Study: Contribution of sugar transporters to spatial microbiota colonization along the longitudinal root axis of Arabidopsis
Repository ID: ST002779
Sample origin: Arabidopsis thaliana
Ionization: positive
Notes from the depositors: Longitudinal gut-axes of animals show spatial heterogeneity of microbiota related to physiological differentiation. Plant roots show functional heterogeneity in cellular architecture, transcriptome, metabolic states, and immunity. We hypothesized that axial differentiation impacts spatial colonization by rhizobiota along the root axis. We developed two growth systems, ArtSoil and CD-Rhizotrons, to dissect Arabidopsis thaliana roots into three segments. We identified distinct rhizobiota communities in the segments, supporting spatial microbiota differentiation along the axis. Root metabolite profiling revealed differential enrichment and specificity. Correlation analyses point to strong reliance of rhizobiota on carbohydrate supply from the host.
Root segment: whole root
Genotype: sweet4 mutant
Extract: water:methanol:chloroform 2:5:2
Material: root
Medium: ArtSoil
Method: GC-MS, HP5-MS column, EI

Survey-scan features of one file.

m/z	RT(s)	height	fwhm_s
230.1	1317	6.2e3	2
241.1	1317	6.1e3	1
257.1	1317	6.0e3	2
119.0	1317	5.6e3	2
252.1	1317	5.3e3	2
161.0	1317	5.3e3	2
101.0	1317	4.7e3	2
115.0	1317	4.7e3	2
89.0	1317	4.7e3	2
247.0	1317	4.5e3	2
109.0	1317	4.4e3	2
259.1	1317	4.2e3	2
291.1	1317	4.2e3	2
163.0	1317	4.1e3	2
345.1	1317	4.1e3	2
234.1	1317	4.0e3	2
132.0	1317	3.9e3	2
295.1	1317	3.9e3	2
113.0	1317	3.8e3	2
251.0	1317	3.8e3	2
190.0	1317	3.8e3	2
317.1	1317	3.7e3	2
145.0	1317	3.3e3	2
183.0	1317	3.2e3	2
153.0	1317	3.2e3	2
159.0	1317	3.1e3	2
289.1	1317	2.9e3	2
391.1	1317	2.8e3	2
215.0	1317	2.7e3	2
301.1	1317	2.7e3	2
346.1	1317	2.6e3	5
141.0	1317	2.6e3	3
181.0	1317	2.5e3	2
158.0	1317	2.4e3	2
304.1	1317	2.4e3	1
277.1	1317	2.2e3	2
236.1	1317	8.0e3	2
237.1	1317	4.4e3	2
162.0	1317	3.3e3	2
227.1	1317	3.0e3	3
